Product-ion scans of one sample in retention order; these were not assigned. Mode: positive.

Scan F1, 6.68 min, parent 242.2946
Abundant (> 20 %): 71.0917 85.1059

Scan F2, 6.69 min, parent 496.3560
Abundant (> 20 %): 104.1116 184.0769 | Less abundant (5–20 %): 125.0038 185.0802 | Low abundance (≤ 5 %): 86.1010 105.1152 258.1122 313.2758 478.3307 479.3320 493.2939

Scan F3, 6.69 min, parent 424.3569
Abundant (> 20 %): 85.0340 151.0785 165.0963 191.1108 335.1928 353.2018 | Less abundant (5–20 %): 93.0737 95.0891 123.1207 135.1214 144.1056 149.1397 157.1053 159.1211 173.1393 317.1778 336.1954 354.2052

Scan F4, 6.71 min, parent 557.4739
Abundant (> 20 %): 105.0739 109.1057 119.0904 131.0892 135.1225 145.1055 147.1203 161.1362 175.1524 187.1511 197.1361 231.2154 279.2381 317.2512 331.2692 521.4375 539.4480 540.4503

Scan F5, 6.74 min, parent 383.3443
Abundant (> 20 %): 81.0744 95.0907 105.0731 107.0900 109.1056 121.1050 131.0890 133.1051 135.1214 143.0902 145.1055 147.1211 157.1049 159.1210 161.1367 173.1358 253.1978 365.3231

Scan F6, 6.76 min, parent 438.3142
Abundant (> 20 %): 165.0947 266.2870 267.2904 284.2979 | Less abundant (5–20 %): 107.0889 109.1058 155.0147 205.1260 364.2610 | Low abundance (≤ 5 %): 95.0902 133.1041 145.1049 147.1197 159.1215 191.1092 243.1409 285.3021 420.2872

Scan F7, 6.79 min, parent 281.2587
Abundant (> 20 %): 79.0593 81.0748 83.0907 91.0585 93.0747 95.0901 97.1056 105.0743 107.0896 109.1055 119.0897 121.1052 123.1210 133.1054 135.1208 147.1207 149.1368 161.1360

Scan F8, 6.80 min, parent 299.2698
Abundant (> 20 %): 79.0594 81.0753 83.0906 93.0749 95.0901 97.1057 105.0743 107.0898 109.1055 119.0895 121.1053 123.1207 133.1053 135.1206 147.1208 149.1361 161.1367 | Less abundant (5–20 %): 91.0592

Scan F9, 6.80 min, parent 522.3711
Abundant (> 20 %): 104.1113 184.0768 | Less abundant (5–20 %): 125.0036 185.0808 504.3468 | Low abundance (≤ 5 %): 86.1014 105.1147 258.1123 339.2910 505.3516

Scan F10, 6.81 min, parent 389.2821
Abundant (> 20 %): 149.0996 165.0946 177.0953 | Less abundant (5–20 %): 95.0912 107.0916 121.1056 135.1217 137.0992 147.1201 149.1355 151.0756 166.0999 175.1159 189.0951 191.1104 203.1103 205.1264 217.1257

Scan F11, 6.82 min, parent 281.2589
Abundant (> 20 %): 69.0752 79.0595 81.0750 83.0904 91.0586 93.0748 95.0900 97.1055 105.0740 107.0901 109.1057 119.0898 121.1051 123.1209 133.1051 135.1207 147.1202 161.1364

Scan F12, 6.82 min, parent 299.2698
Abundant (> 20 %): 69.0752 79.0589 81.0747 83.0908 93.0744 95.0901 97.1062 105.0740 107.0899 109.1055 119.0897 121.1056 123.1205 133.1054 135.1209 147.1211 149.1362 161.1359

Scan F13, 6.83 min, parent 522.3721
Abundant (> 20 %): 104.1113 184.0768 | Less abundant (5–20 %): 125.0036 185.0802 | Low abundance (≤ 5 %): 86.1014 105.1150 258.1131 339.2912 504.3467 505.3503

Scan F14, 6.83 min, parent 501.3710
Abundant (> 20 %): 131.0742 499.3764 | Less abundant (5–20 %): 103.0805 104.1111 135.1209 147.1189 165.0922 166.0910 184.0750 196.1013 208.1004 337.2741 350.2437 443.2534 444.2610 445.2724 498.3573 | Low abundance (≤ 5 %): 137.1021

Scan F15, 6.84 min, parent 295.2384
Abundant (> 20 %): 79.0594 81.0751 91.0592 93.0748 95.0902 97.0692 105.0747 107.0903 109.1054 119.0892 121.1057 133.1052 135.1210 151.1154 161.1360 163.1160 179.1470 277.2198

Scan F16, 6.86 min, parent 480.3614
Abundant (> 20 %): 104.1115 125.0038 165.0948 184.0769 205.1256 | Less abundant (5–20 %): 86.1010 109.1058 123.1205 137.1362 149.0990 166.0975 177.0944 181.0296 191.1098 203.1105 231.1409 240.1027 425.3431

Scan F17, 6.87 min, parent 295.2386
Abundant (> 20 %): 79.0590 81.0753 91.0593 93.0742 95.0533 95.0894 97.0698 105.0752 107.0897 119.0894 121.1053 133.1064 135.1216 151.1158 161.1386 163.1147 179.1466 277.2195

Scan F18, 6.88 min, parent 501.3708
Abundant (> 20 %): 499.3759 | Less abundant (5–20 %): 95.0881 131.0746 208.1020 321.2747 331.2617 337.2609 415.3178 439.3280 498.3202 498.3688 | Low abundance (≤ 5 %): 277.2188 445.2708

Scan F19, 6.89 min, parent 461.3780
Abundant (> 20 %): 151.0780 165.0953 292.3027 | Less abundant (5–20 %): 81.0756 95.0901 107.0909 109.1052 123.1214 137.1374 149.1021 165.0604 166.0981 177.0938 191.1093 205.1248 217.1259 231.1414 355.2176

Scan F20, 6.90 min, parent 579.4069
Abundant (> 20 %): 141.0222 241.1981 367.3382 368.3418 385.3493 | Less abundant (5–20 %): 135.1208 147.1209 149.1360 159.0330 161.1364 187.1518 201.1666 203.1824 215.1829 255.2132 259.2096 273.2234 386.3524

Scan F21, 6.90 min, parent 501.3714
Abundant (> 20 %): 499.3066 499.3784 | Less abundant (5–20 %): 121.1082 161.1364 166.0882 192.0531 215.1433 361.1812 415.3167 419.2235 439.3308 477.2802 481.2924 498.3274 498.3640

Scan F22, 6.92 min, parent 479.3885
Abundant (> 20 %): 165.0950 184.0765 | Less abundant (5–20 %): 95.0895 104.1110 109.1059 123.1216 125.0035 137.1362 149.1002 166.0987 177.0938 191.1094 203.1087 205.1262 231.1414 425.3401 426.3478 | Low abundance (≤ 5 %): 163.1155

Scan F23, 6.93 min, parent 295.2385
Abundant (> 20 %): 79.0596 81.0388 81.0748 91.0593 93.0745 95.0537 95.0896 105.0745 107.0903 109.0685 109.1055 119.0904 133.1060 147.1196 151.1152 161.1361 165.1313 277.2198

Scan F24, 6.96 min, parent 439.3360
Abundant (> 20 %): 165.0950 | Less abundant (5–20 %): 93.0747 95.0896 107.0895 119.0890 121.1053 123.1208 133.1078 135.1221 145.1056 147.1219 151.0795 159.1206 161.1385 166.0982 191.1095 203.1096 205.1262

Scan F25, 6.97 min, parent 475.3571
Abundant (> 20 %): 165.0946 | Less abundant (5–20 %): 95.0908 107.0900 109.1051 119.0895 133.1057 135.1207 137.1002 147.1215 153.1314 166.0979 177.0956 189.0946 191.1106 203.1108 205.1265 231.1408 | Low abundance (≤ 5 %): 189.1298

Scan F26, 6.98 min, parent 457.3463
Abundant (> 20 %): 151.0788 165.0945 205.1269 | Less abundant (5–20 %): 107.0894 109.1049 121.1056 123.1214 133.1040 135.1212 149.1006 149.1357 166.0972 173.1353 177.0950 191.1105 203.1093 454.3051 455.2784

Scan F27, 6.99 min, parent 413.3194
Abundant (> 20 %): 135.1197 137.0634 163.0791 177.0948 191.1097 | Less abundant (5–20 %): 81.0750 93.0749 107.0893 109.1042 121.1039 123.0487 133.1057 138.0685 149.1366 153.1327 161.1392 178.0985 203.1123

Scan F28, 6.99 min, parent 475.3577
Abundant (> 20 %): 165.0947 205.1249 | Less abundant (5–20 %): 81.0764 95.0904 107.0897 121.1055 133.1046 135.1194 147.1213 149.1008 149.1354 166.0975 177.0942 191.1105 203.1103 231.1421 | Low abundance (≤ 5 %): 109.1053 137.1008

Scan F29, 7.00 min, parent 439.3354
Abundant (> 20 %): 165.0945 197.0855 | Less abundant (5–20 %): 95.0890 109.1054 121.1059 123.1214 133.1046 135.1203 137.1033 147.1217 159.1203 166.0965 177.0959 179.1085 191.1086 203.1110 205.1262 231.1409

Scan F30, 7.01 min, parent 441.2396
Abundant (> 20 %): 165.0948 | Less abundant (5–20 %): 95.0884 107.0902 109.1053 119.0895 121.1063 133.1045 135.1206 147.1210 149.0993 149.1370 159.1217 161.1358 166.0961 175.1144 203.1104 205.1270 231.1406

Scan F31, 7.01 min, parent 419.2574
Abundant (> 20 %): 197.0841 | Less abundant (5–20 %): 109.1045 123.1211 133.1055 145.1046 149.1370 151.0779 151.1152 161.1359 181.0889 182.0590 191.0722 195.1049 198.0880 231.1045 235.0987 237.1145 399.3306

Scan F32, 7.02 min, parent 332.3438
Abundant (> 20 %): 91.0592 240.2721 | Less abundant (5–20 %): 92.0636 241.2762 | Low abundance (≤ 5 %): 119.0880 121.1061 136.1149 242.2872

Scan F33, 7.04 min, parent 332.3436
Abundant (> 20 %): 91.0593 240.2723 241.2771 | Less abundant (5–20 %): 92.0643 | Low abundance (≤ 5 %): 95.0915

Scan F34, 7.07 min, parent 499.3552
Abundant (> 20 %): 497.3250 | Less abundant (5–20 %): 451.2785 496.3145 | Low abundance (≤ 5 %): 89.0649 131.0741 133.0916 165.0986 184.0761 415.2530 433.2646 452.2812 481.3332 496.8082

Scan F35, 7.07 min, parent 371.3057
Abundant (> 20 %): 81.0745 95.0881 107.0884 109.1056 119.0888 121.1060 133.1048 135.1204 145.1036 147.1201 149.1366 159.1201 161.1362 163.1522 175.1512 187.1520 215.1833 321.2563

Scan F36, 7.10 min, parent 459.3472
Abundant (> 20 %): 95.0906 131.0741 148.0090 151.0789 159.1199 165.0944 166.0985 191.1105 205.1279 433.2676 | Less abundant (5–20 %): 109.1053 121.0710 121.1055 123.1208 147.1207 149.1365 161.1352 163.1517

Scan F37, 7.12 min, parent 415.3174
Abundant (> 20 %): 85.0344 119.0925 131.0881 135.1196 149.1379 151.0775 159.1183 161.1354 165.0972 166.0525 173.1345 187.1493 201.1672 203.1821 227.1825 255.2162 398.2397 399.3264

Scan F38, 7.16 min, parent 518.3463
Abundant (> 20 %): 87.0481 103.0472 108.0914 117.0967 131.0764 151.0806 157.1313 184.0759 215.1857 233.1873 317.1710 353.2056 375.2098 489.3374 515.3721 516.2774 516.3337 516.3716

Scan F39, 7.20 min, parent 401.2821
Abundant (> 20 %): 151.0796 191.1106 | Less abundant (5–20 %): 152.0825 177.0944 192.1141 205.1254 | Low abundance (≤ 5 %): 95.0901 107.0902 123.0845 133.1045 135.0864 135.1196 149.1359 161.1346 177.1312 189.0950 203.1106 206.1312

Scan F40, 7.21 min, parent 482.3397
Abundant (> 20 %): 165.0955 310.3120 341.3076 342.3093 479.2831 | Less abundant (5–20 %): 126.0256 151.0783 307.1645 311.3185 315.2380 341.2603 421.2827 447.2595 480.2833 | Low abundance (≤ 5 %): 184.0765 201.1331 201.1687 205.1282

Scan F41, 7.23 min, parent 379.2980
Abundant (> 20 %): 123.0484 361.2759 | Less abundant (5–20 %): 102.0597 120.0689 124.0490 137.0651 163.0813 333.2848 362.2769 | Low abundance (≤ 5 %): 95.0914 109.1054 149.0600 165.0948

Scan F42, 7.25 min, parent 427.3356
Abundant (> 20 %): 151.0791 | Less abundant (5–20 %): 135.1215 152.0826 165.0934 191.1093 | Low abundance (≤ 5 %): 93.0742 109.1047 123.0854 133.1051 147.1191 149.1379 153.1327 163.0807 177.0937 192.1133 205.1250 339.2266 357.2350

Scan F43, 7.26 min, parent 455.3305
Abundant (> 20 %): 151.0794 165.0950 | Less abundant (5–20 %): 95.0896 109.1068 123.1214 133.1046 135.1206 137.1022 145.1043 147.1224 173.1377 175.1534 187.1514 189.0930 191.1100 205.1257 231.1407 243.1449

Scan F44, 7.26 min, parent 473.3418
Abundant (> 20 %): 133.1055 165.0949 203.1099 205.1265 | Less abundant (5–20 %): 105.0753 109.1055 121.1039 135.1213 145.1053 147.1202 159.1202 161.1358 166.0978 177.0958 179.1118 231.1408 243.1380 271.1715

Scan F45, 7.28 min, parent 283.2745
Abundant (> 20 %): 69.0752 81.0751 83.0906 93.0745 95.0900 97.0691 97.1056 107.0895 109.1062 111.0850 121.1054 125.0999 135.1207 139.1160 149.1365 153.1324 163.1513 177.1679

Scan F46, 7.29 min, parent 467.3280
Abundant (> 20 %): 317.2481 | Less abundant (5–20 %): 194.1313 318.2506 465.3000 | Low abundance (≤ 5 %): 106.0695 151.0804 176.1177 193.1227 205.1227 295.1692 319.2502 464.3164

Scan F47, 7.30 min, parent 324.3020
Abundant (> 20 %): 67.0599 81.0750 95.0907 109.1056 133.1053 186.2249 306.2822 307.2681 | Less abundant (5–20 %): 79.0593 83.0909 93.0751 105.0741 107.0896 119.0894 121.1048 135.1207 147.1202 161.1360

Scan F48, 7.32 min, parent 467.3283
Abundant (> 20 %): 317.2465 318.2502 465.2986 | Less abundant (5–20 %): 123.1233 151.0775

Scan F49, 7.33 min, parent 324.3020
Abundant (> 20 %): 81.0750 93.0747 95.0904 109.1056 186.2251 306.2821 307.2673 | Less abundant (5–20 %): 67.0603 79.0591 91.0588 105.0741 107.0899 119.0900 121.1043 123.1214 133.1050 147.1210 184.2090

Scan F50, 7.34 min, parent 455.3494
Abundant (> 20 %): 115.0407 | Less abundant (5–20 %): 95.0902 107.0879 109.1057 116.0467 133.1060 149.1354 151.0780 159.1192 165.0939 191.1102 199.1368 219.1801 324.2938 363.2926 | Low abundance (≤ 5 %): 123.1221 131.0062 173.1388

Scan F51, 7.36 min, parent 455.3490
Abundant (> 20 %): 115.0405 165.0961 | Less abundant (5–20 %): 81.0763 95.0903 107.0907 109.1060 133.1047 135.1209 151.0781 159.1212 161.1346 173.1352 187.1520 191.1120 203.1088 205.1267 363.2901 453.2602

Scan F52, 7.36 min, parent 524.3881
Abundant (> 20 %): 184.0772 | Less abundant (5–20 %): 104.1112 125.0040 506.3625 | Low abundance (≤ 5 %): 86.1013 87.0478 103.0425 117.0959 131.0753 175.1389 182.9546 185.0800 258.1118 341.3083 411.3655 489.3251 489.8279 507.3709

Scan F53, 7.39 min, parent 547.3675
Abundant (> 20 %): 104.1109 184.0769 | Less abundant (5–20 %): 86.1025 87.0486 103.0434 117.0945 125.0035 157.1256 175.1365 258.1097 375.2020 389.2528 511.3438 518.3458 518.8498 532.3790 545.3311 545.3666

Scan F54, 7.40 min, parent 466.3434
Abundant (> 20 %): 165.0957 294.3186 295.3208 | Less abundant (5–20 %): 155.0155 166.0991 312.3289 317.2470 427.3624 | Low abundance (≤ 5 %): 145.1065 151.0784 165.0582 177.0984 194.1107 243.2175 313.3345 392.2876 427.2528

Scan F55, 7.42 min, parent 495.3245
Abundant (> 20 %): 131.0757 155.0127 492.2845 493.2926 | Less abundant (5–20 %): 81.0782 161.1385 184.0757 449.3024 477.3357 493.2279

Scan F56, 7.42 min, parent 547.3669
Abundant (> 20 %): 104.1120 184.0771 | Less abundant (5–20 %): 117.0953 125.0030 175.1384 236.0760 258.1144 491.2783 518.3429 519.3432 532.3767 545.3531 | Low abundance (≤ 5 %): 86.1002 147.1191 185.0766 233.1784 367.3284 501.3386

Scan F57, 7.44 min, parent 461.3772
Abundant (> 20 %): 165.0951 | Less abundant (5–20 %): 149.0997 151.0789 163.1176 166.0991 177.0954 191.1086 205.1254 426.3539 443.3526 | Low abundance (≤ 5 %): 81.0752 95.0901 109.1063 123.1201 137.1003 149.1378 203.1122 425.3403

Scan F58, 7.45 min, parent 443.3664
Abundant (> 20 %): 165.0949 | Less abundant (5–20 %): 95.0899 107.0902 109.1060 121.1064 123.0482 133.1051 135.1216 147.1197 149.1366 161.1364 163.1522 175.1528 177.1682 189.1662 203.1813 215.1815 229.1990

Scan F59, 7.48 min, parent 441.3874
Abundant (> 20 %): 95.0901 107.0898 109.1060 121.1050 133.1060 135.1212 147.1206 149.1363 161.1373 163.1521 165.0950 175.1517 189.1672 201.1675 203.1827 215.1825 229.1990 423.3655

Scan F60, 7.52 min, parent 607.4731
Abundant (> 20 %): 165.0947 337.2372 338.2410 | Less abundant (5–20 %): 131.0749 166.0970 177.1324 293.2106 605.3677 605.8762 | Low abundance (≤ 5 %): 117.0942 163.0787 175.1359 207.1027 263.1657 339.2420 429.3769 569.3538 569.8725

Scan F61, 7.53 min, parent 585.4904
Abundant (> 20 %): 261.2234 279.2345 297.2462 583.3603 | Less abundant (5–20 %): 95.0906 109.1051 123.1210 131.0741 135.1214 147.1204 161.1364 177.1300 235.2102 243.2128 253.2196 280.2378 547.3477 583.8579

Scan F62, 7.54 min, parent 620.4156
Abundant (> 20 %): 117.0947 475.9960 477.9944 540.0072 558.0174 | Less abundant (5–20 %): 99.0870 131.0742 175.1371 233.1812 321.2425 393.9719 413.9802 415.9717 455.9903 541.0091 584.3867 585.3851 591.3906

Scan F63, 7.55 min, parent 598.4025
Abundant (> 20 %): 59.0548 87.0496 99.0852 108.0898 117.0953 126.0284 131.0753 175.1369 233.1805 279.2343 303.1465 337.2512 361.1835 403.3586 419.2279 462.2707 562.3702 569.3810

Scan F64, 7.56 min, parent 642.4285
Abundant (> 20 %): 87.0491 99.0846 103.0432 117.0940 137.1110 157.1279 165.0935 175.1364 333.1496 389.2476 391.2000 469.3649 537.3234 613.4056 613.9119 | Less abundant (5–20 %): 542.2476 606.8942 614.4139

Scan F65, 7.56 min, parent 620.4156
Abundant (> 20 %): 117.0952 175.1361 393.9690 475.9958 477.9879 540.0054 558.0141 | Less abundant (5–20 %): 87.0488 108.0900 157.1268 165.0952 233.1756 321.2422 413.9783 415.9769 455.9819 541.0101 584.3842

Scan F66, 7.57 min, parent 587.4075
Abundant (> 20 %): 279.2335 297.2430 419.2269 477.2672 | Less abundant (5–20 %): 95.0907 107.0902 115.0786 117.0963 121.1065 147.1196 161.1351 165.0927 175.1415 261.2204 280.2398 343.1707 361.1816 535.3100

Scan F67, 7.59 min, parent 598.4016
Abundant (> 20 %): 87.0497 99.0830 103.0438 115.0790 117.0953 157.1288 175.0575 175.1380 233.1784 361.1864 462.2689 463.2695 477.2706 569.3828 569.8835 593.3480 595.4555 596.4547

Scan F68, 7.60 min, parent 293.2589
Abundant (> 20 %): 67.0600 81.0753 93.0741 95.0892 109.1056 121.1053 145.1053 149.1378 159.1201 | Less abundant (5–20 %): 79.0598 91.0583 96.0924 107.0905 123.1194 131.0892 133.1080 135.1214 173.1367

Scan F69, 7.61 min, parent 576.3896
Abundant (> 20 %): 81.0749 87.0488 103.0432 117.0945 118.0987 135.1202 157.1265 175.1368 184.0739 217.1994 235.2126 253.2205 276.0677 505.3314 547.3653 547.8656 549.3223 573.3631

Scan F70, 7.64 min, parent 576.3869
Abundant (> 20 %): 87.0496 117.0951 135.1200 157.1291 175.1373 184.0746 217.1999 235.2082 253.2187 276.0693 375.2057 389.2464 433.2387 547.3751 547.8669 548.8711 549.3232 574.4095

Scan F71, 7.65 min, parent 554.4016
Abundant (> 20 %): 87.0485 99.0856 117.0943 145.0896 157.1232 175.1340 313.2791 411.3675 519.3137 535.3470 552.3666 | Less abundant (5–20 %): 147.1150 187.1544 517.2991 525.3558

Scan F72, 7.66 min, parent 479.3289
Abundant (> 20 %): 165.0942 187.0397 395.2566 396.2628 | Less abundant (5–20 %): 188.0430 205.1253 315.2321 327.1964 461.3040 | Low abundance (≤ 5 %): 81.0744 109.1056 121.1035 135.1192 149.1387 166.0989 175.1155 231.1363 306.2859

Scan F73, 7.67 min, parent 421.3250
Abundant (> 20 %): 165.0951 205.1257 | Less abundant (5–20 %): 119.0901 133.1048 135.1211 137.1016 145.1060 147.1213 159.1222 161.1360 166.0994 175.1495 177.0952 179.1118 187.1492 189.1683 201.1667 203.1834

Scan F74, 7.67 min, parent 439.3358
Abundant (> 20 %): 135.1208 147.1210 165.0946 203.1826 205.1253 | Less abundant (5–20 %): 93.0734 107.0899 109.1051 119.0886 121.1050 123.0481 123.1210 133.1045 161.1359 166.0974 177.0950 191.1103 231.1410

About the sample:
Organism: Mus musculus
Acquired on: impact
Run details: treatment: uninfected control; latitude and longitude as deposited: 32.84 N, 117.26 W; time: day 0 post-infection; extract: 50% methanol; infection phase: pre; method: LC-MS C18 positive ESI, maXis Impact; health: healthy; material: feces
MassIVE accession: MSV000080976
